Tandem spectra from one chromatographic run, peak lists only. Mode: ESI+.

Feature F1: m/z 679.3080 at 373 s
strong (>30%): 337.105 365.136
medium (5-30%): 338.109 366.138
weak (<5%): 337.208 367.141 676.283

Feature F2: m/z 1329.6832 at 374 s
strong (>30%): 1090.490 1149.505 1209.528 1210.538 1211.532 1269.558 1270.550 1325.618
medium (5-30%): 121.104 131.032 185.093 203.088 221.148 233.126 257.157 259.185 298.159 408.282 527.318 580.986 646.330 662.116 707.380 970.456 1030.459 1151.500 1271.551 1326.628

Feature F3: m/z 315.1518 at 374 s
strong (>30%): 105.034 149.060
medium (5-30%): 98.977 105.068 107.085 111.112 121.099 137.133 149.023 149.134 150.061 194.155 196.049 209.099 221.228 225.179 235.212 263.234 281.250 295.050

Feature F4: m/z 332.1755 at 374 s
strong (>30%): 149.060
medium (5-30%): 105.034 150.063 296.195
weak (<5%): 94.063 96.921 105.111 106.037 125.097 135.106 149.020 192.135 194.116 231.231 237.063 241.196 241.273 274.083 293.048 305.180 315.124

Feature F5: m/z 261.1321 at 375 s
strong (>30%): 117.004 117.077 123.115 131.088 150.100 191.180 209.151 219.168 223.127 241.109 245.202 259.121

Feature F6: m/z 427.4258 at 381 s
strong (>30%): 324.325 325.330
medium (5-30%): 326.331 425.192
weak (<5%): 94.059 105.035 113.094 119.086 173.135 191.116 195.067 212.911 216.905 219.127 223.981 259.000 308.195 323.355 327.340 333.306 353.293 393.301 408.320 411.230 425.361

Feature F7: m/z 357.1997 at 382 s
strong (>30%): 105.034 163.077
medium (5-30%): 119.050 125.095 135.043 151.078 156.050 157.060 177.091 178.097 234.057 263.160 295.234 319.221 333.310 334.123 339.163 339.304 340.352 343.253
weak (<5%): 279.225 355.288

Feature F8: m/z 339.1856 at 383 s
strong (>30%): 337.104
medium (5-30%): 337.197
weak (<5%): 105.033 128.965 135.118 140.856 142.938 150.134 163.075 176.086 178.062 193.120 259.198 295.234 296.219 301.148 309.177 331.218 333.175

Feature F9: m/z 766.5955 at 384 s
strong (>30%): 105.072 135.117 136.085 136.919 153.094 177.118 183.115 185.131 189.126 221.133 223.151 238.173 239.183 253.142 265.161 287.183 304.146 309.180 377.331 389.113 419.249 507.271 552.591 621.947 642.323 679.320 749.498 750.508

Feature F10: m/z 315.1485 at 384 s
strong (>30%): 149.059
medium (5-30%): 105.033 107.087 114.104 121.100 150.064 165.141 183.140 217.195 279.232 280.233 281.236 293.144 296.198 313.260
weak (<5%): 95.088 120.956 131.083 138.134 213.138 233.225 251.241 253.123 313.116 313.306

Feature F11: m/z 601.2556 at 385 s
strong (>30%): 365.135 593.934
medium (5-30%): 105.034 105.072 109.099 133.087 149.985 164.078 211.151 221.148 230.159 233.077 303.252 309.103 315.287 321.228 335.187 367.156 386.021 432.721 476.189 563.521 574.349 584.337 590.085 593.902 594.413 597.804

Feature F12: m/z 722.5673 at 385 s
strong (>30%): 365.136 379.151 380.156 705.483
medium (5-30%): 105.035 107.052 117.073 117.088 119.097 145.102 229.125 235.071 311.201 365.286 366.128 381.110 382.160 391.218 395.198 397.235 506.866 569.290 593.393 665.261 685.365 707.505 718.431 720.391

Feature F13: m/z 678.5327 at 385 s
strong (>30%): 337.105 365.135
medium (5-30%): 221.138 366.138 661.452 662.459
weak (<5%): 131.085 166.090 167.106 177.111 255.153 288.188 335.255 338.110 350.187 367.138 379.154 475.937 555.549 663.449

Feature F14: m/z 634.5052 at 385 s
strong (>30%): 335.256 337.104 617.427 618.433 619.429
medium (5-30%): 105.066 107.085 115.055 123.077 133.087 160.128 174.100 177.111 181.124 205.122 239.150 280.158 291.234 299.173 302.210 323.187 355.178 389.243 426.001 442.876 510.975 604.439 632.418

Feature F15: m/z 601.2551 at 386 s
strong (>30%): 261.108 365.137
medium (5-30%): 111.072 128.061 133.083 146.090 149.063 155.095 158.111 177.110 184.117 198.949 199.134 239.149 260.779 265.170 276.157 290.230 315.301 323.180 339.716 366.139 430.820 529.294 571.350 593.932 594.153 594.928

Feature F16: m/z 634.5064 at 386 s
strong (>30%): 177.114 309.192 337.101 339.153 491.283 492.303 617.425
medium (5-30%): 95.082 102.067 133.088 141.073 141.118 170.127 175.104 204.092 225.077 229.143 240.101 240.153 276.157 318.245 427.229 487.238 546.838 604.869 619.428 625.716 630.884

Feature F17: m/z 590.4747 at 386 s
strong (>30%): 573.401
medium (5-30%): 105.070 122.865 133.086 159.098 167.111 175.108 177.117 182.102 210.118 221.133 225.982 247.205 251.162 252.156 276.204 279.179 308.164 309.208 309.981 335.254 379.157 447.261 495.223 503.318 560.354 574.405 575.411

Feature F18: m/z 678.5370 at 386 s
strong (>30%): 337.106 365.136
medium (5-30%): 121.063 133.083 221.135 335.196 338.109 366.139 542.240 569.285 640.484
weak (<5%): 124.081 127.068 142.938 181.127 199.101 209.076 248.125 261.145 327.966 364.257 364.940 367.138 461.811 544.177 644.432 648.890 661.441

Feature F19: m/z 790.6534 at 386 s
strong (>30%): 97.062 109.061 131.070 146.095 149.059 151.117 175.088 176.141 201.140 212.149 223.133 265.167 275.200 278.173 293.147 330.202 363.214 433.043 444.731 472.793 473.372 485.331 582.295 590.248 606.890 615.379 773.556 788.574

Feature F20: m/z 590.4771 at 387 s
strong (>30%): 133.084 291.230 573.399 574.408
medium (5-30%): 103.040 105.074 119.083 129.071 135.079 177.108 205.133 209.128 221.139 243.148 255.168 258.254 265.164 292.230 311.201 335.259 337.095 365.130 391.210 447.261 495.807 530.392 571.668 573.529

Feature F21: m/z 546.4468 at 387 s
strong (>30%): 529.373 530.373
medium (5-30%): 103.054 107.050 110.112 115.955 119.082 121.065 133.086 145.013 149.059 164.077 177.111 191.108 191.185 195.064 221.135 247.199 291.230 337.103 342.259 364.287 403.236 422.989 467.331 483.825 485.351 516.314

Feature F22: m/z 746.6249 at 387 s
strong (>30%): 89.063 113.133 117.094 133.091 143.066 155.098 177.114 208.137 221.135 223.050 265.178 271.961 338.107 401.267 436.779 437.124 463.303 470.241 523.578 540.288 598.844 606.326 687.391 727.524 729.540 730.527 744.554 744.785

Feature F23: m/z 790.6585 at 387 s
strong (>30%): 132.093 183.123 337.104 487.765 495.281 547.275 566.929 581.254 644.799 723.334 773.550 775.582 782.513 788.573
medium (5-30%): 203.088 233.112 265.157 309.187 325.267 338.107 451.256 475.265 479.334 501.223 513.765 582.281 611.798 773.567

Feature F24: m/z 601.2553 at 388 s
strong (>30%): 365.135 366.142 593.908 598.398
medium (5-30%): 133.086 144.079 164.081 166.090 191.037 216.875 221.115 232.142 233.914 234.081 257.201 261.110 261.138 265.172 271.255 276.147 279.207 323.216 354.206 440.160 502.820 503.318 576.910 594.426

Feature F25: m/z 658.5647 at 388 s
strong (>30%): 177.109 221.137 460.279 639.459 641.482 642.488 656.491
medium (5-30%): 109.096 183.115 188.096 193.131 204.106 211.079 227.203 232.991 233.073 238.170 261.113 345.182 365.134 371.234 396.193 459.282 471.333 497.252 621.421 637.433 640.465

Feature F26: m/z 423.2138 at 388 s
strong (>30%): 107.087 115.959 239.152 257.137 292.874 295.131 301.141 313.203 317.872 318.702 337.109 338.191 350.652 385.290 401.183 405.300 407.325 415.259 419.472 420.280 421.306

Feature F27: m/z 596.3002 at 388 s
strong (>30%): 105.034 149.060 163.075 341.102
medium (5-30%): 106.033 133.085 150.063 193.086 221.118 319.223 342.102 369.131 400.150
weak (<5%): 161.113 166.087 177.110 195.118 209.107 272.696 397.036 399.254 406.245 415.249 473.294 553.330 589.886 590.403 593.376

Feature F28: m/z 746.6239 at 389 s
strong (>30%): 102.069 115.059 116.069 133.083 160.984 199.132 221.139 299.837 331.164 357.067 375.256 401.259 436.916 497.345 508.237 677.160 699.386 724.425 729.539 730.542 731.547 744.543
medium (5-30%): 130.076 155.103 230.159 346.213 401.163 450.232

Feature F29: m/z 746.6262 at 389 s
strong (>30%): 133.087 253.126 256.112 258.149 296.202 384.155 407.252 726.326 727.526 729.528 730.538 744.539
medium (5-30%): 99.045 134.087 211.134 227.237 243.151 247.126 307.128 374.983 401.175 429.236 462.196 511.253 547.335 560.273 671.326 735.389

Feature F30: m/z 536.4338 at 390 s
strong (>30%): 133.086 527.873 528.372 534.336 534.840
medium (5-30%): 121.102 124.081 166.085 177.111 230.140 243.154 261.105 335.222 339.245 353.219 383.244 420.295 436.779 456.889 483.869 520.031 527.374 528.876 529.384 529.889 530.355 530.855 531.341

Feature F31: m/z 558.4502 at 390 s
strong (>30%): 93.074 111.078 122.069 124.076 131.073 133.085 144.074 146.095 177.124 229.101 236.164 261.103 289.177 353.948 458.799 477.287 480.223 516.328 541.375 549.049 549.886 550.387 552.371 552.873 553.105 553.269 555.286 556.356

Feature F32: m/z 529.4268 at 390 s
strong (>30%): 520.862 523.341 526.434 527.434 527.874
medium (5-30%): 102.067 119.081 133.084 221.136 272.197 276.729 295.688 317.699 323.230 364.782 365.141 367.268 386.783 388.297 428.261 436.770 495.314 509.404 510.407 519.354 521.372 524.345 527.318

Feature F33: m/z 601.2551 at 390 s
strong (>30%): 105.035 163.075 233.077 261.110 365.137 503.316 593.913 594.415
medium (5-30%): 89.058 147.113 149.061 168.105 177.108 183.203 191.108 234.074 279.196 321.121 343.102 344.100 353.208 366.137 381.094 425.303 479.169 480.790 505.278 597.439

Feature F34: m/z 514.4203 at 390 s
strong (>30%): 505.861 506.364 508.336
medium (5-30%): 117.092 124.080 133.084 134.093 165.125 181.073 212.134 221.132 232.131 254.147 265.162 271.258 273.136 414.761 415.790 416.273 419.213 420.217 483.877 506.865 508.833 512.007 512.316 512.348 512.410

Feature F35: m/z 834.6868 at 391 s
strong (>30%): 101.059 131.082 144.102 176.012 178.113 221.136 224.025 231.116 238.222 271.249 307.672 325.163 363.176 375.190 519.088 590.277 597.293 599.740 608.404 613.924 625.840 651.298 706.059 750.341 798.002 808.873 817.586 818.585

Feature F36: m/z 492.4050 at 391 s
strong (>30%): 133.086 483.851 484.352 486.324 486.831 490.311
medium (5-30%): 108.085 145.054 230.119 243.149 245.102 301.246 307.142 320.765 321.246 385.251 392.747 393.743 394.244 472.286 484.753 484.851 485.352 489.367 490.007 490.819

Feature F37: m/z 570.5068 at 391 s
strong (>30%): 133.088 553.429 568.439
medium (5-30%): 117.092 146.114 177.110 206.982 209.056 221.139 223.098 252.178 265.172 271.258 274.221 283.173 299.069 315.290 327.219 353.220 371.221 372.242 402.200 411.383 442.792 549.324 551.412 552.428 554.442

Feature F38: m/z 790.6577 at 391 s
strong (>30%): 133.084 177.115 265.168 379.222 485.298 771.545 773.560 774.567 775.559 788.564
medium (5-30%): 101.057 153.091 161.119 181.194 262.123 271.269 315.296 346.202 353.219 436.276 485.594 514.257 552.731 572.021 578.100 742.676 776.579 788.581

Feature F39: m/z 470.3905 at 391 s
strong (>30%): 461.835 462.338 464.316 468.297
medium (5-30%): 124.080 133.085 232.133 233.068 261.114 268.209 285.184 287.181 296.191 362.029 362.222 362.722 370.731 373.223 373.718 389.279 399.274 445.306 456.962 462.838 463.334 464.818 468.384 468.794

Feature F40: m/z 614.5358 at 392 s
strong (>30%): 133.086 177.112 337.102 371.226 415.250 595.437 597.455 598.456 612.474
medium (5-30%): 147.036 212.103 224.985 233.048 265.165 268.222 272.273 309.093 315.295 327.211 338.112 377.130 416.260 525.308 526.325 527.804 527.840 535.419 596.446

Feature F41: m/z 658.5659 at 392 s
strong (>30%): 161.128 271.261 459.283 639.454 641.479 642.488 656.493
medium (5-30%): 133.086 135.113 159.085 163.115 168.102 177.113 254.143 287.159 307.937 324.733 347.254 365.282 418.304 435.318 451.321 455.556 481.266 622.412 639.438 640.449 655.206

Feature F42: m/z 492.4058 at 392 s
strong (>30%): 483.849 484.348 486.327
medium (5-30%): 102.067 113.131 133.086 149.132 210.112 232.130 279.099 279.207 283.152 333.180 384.238 392.741 392.790 393.254 393.757 395.426 395.730 465.326 479.270 484.849 486.659 486.826 487.329 490.310 490.818

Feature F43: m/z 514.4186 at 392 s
strong (>30%): 406.251 414.757 505.860 506.360 506.863 508.343 508.839 512.417
medium (5-30%): 133.086 144.081 177.110 205.084 233.073 265.167 283.163 317.699 331.703 333.196 379.292 473.797 474.840 495.390 497.348 502.591 506.436 506.611 511.987 512.328

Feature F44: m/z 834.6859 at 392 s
strong (>30%): 133.086 135.101 177.110 183.209 265.165 309.190 315.290 469.254 817.593 818.592
medium (5-30%): 115.070 169.091 221.135 262.921 271.262 307.174 324.167 353.219 441.734 506.280 535.428 632.623 638.267 802.738 804.867 807.409 819.583 832.615

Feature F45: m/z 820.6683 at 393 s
strong (>30%): 133.085 177.112 184.210 221.143 257.250 265.166 271.264 803.570 804.576 817.589 818.589
medium (5-30%): 116.068 145.061 175.098 227.236 249.919 267.175 277.212 282.993 321.927 353.263 365.129 459.741 693.776 751.526 753.530 792.848 800.481

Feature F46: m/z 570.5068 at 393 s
strong (>30%): 553.427
medium (5-30%): 111.118 133.084 168.110 177.112 181.215 221.135 243.148 247.111 253.079 265.170 271.270 283.180 290.728 337.098 342.770 365.141 371.228 442.273 466.377 474.927 488.182 503.095 509.392 538.330 538.861 551.421 554.429

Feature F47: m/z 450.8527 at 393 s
strong (>30%): 133.086 265.159 340.203 348.717 351.201 353.226 362.225 439.828 440.326 440.825 442.301 442.802 448.336 448.842
medium (5-30%): 134.088 155.093 157.093 161.070 177.113 188.102 199.127 276.726 351.703 352.206 362.727 397.246 443.299 443.803

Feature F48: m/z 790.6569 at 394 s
strong (>30%): 133.083 773.561 774.557
medium (5-30%): 151.080 155.103 175.096 221.139 222.015 228.851 249.171 265.165 271.262 271.305 309.191 316.287 355.209 373.205 404.339 453.178 489.910 554.228 591.367 678.728 685.518 707.507 748.680 774.070 775.567

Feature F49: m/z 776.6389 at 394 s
strong (>30%): 133.086 177.113 221.136 759.547 760.548 773.563 774.565
medium (5-30%): 175.095 250.161 257.245 301.270 309.186 310.197 315.292 316.296 420.992 433.362 503.311 529.303 551.259 586.525 591.354 623.459 669.780 697.210 698.860 761.551 764.299

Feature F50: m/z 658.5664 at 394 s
strong (>30%): 641.478 642.485
medium (5-30%): 91.054 113.129 117.092 128.115 133.088 134.088 168.102 208.128 210.155 211.133 219.121 264.940 265.147 276.203 337.102 353.222 451.328 459.284 469.326 537.809 595.397 619.426 625.402 639.428 643.485 656.485

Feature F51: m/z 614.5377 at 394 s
strong (>30%): 133.088 337.105 415.250 597.460 598.458
medium (5-30%): 112.027 135.099 161.146 177.042 177.113 199.129 213.140 221.135 222.137 265.167 271.262 284.178 315.287 338.109 353.208 359.313 416.258 417.178 485.313 553.427 582.358 596.438 599.473

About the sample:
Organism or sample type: Homo sapiens
Acquired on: maXis
Study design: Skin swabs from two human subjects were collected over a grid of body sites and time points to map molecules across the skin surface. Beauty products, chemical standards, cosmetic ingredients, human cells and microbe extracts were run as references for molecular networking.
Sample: material: skin swab
Data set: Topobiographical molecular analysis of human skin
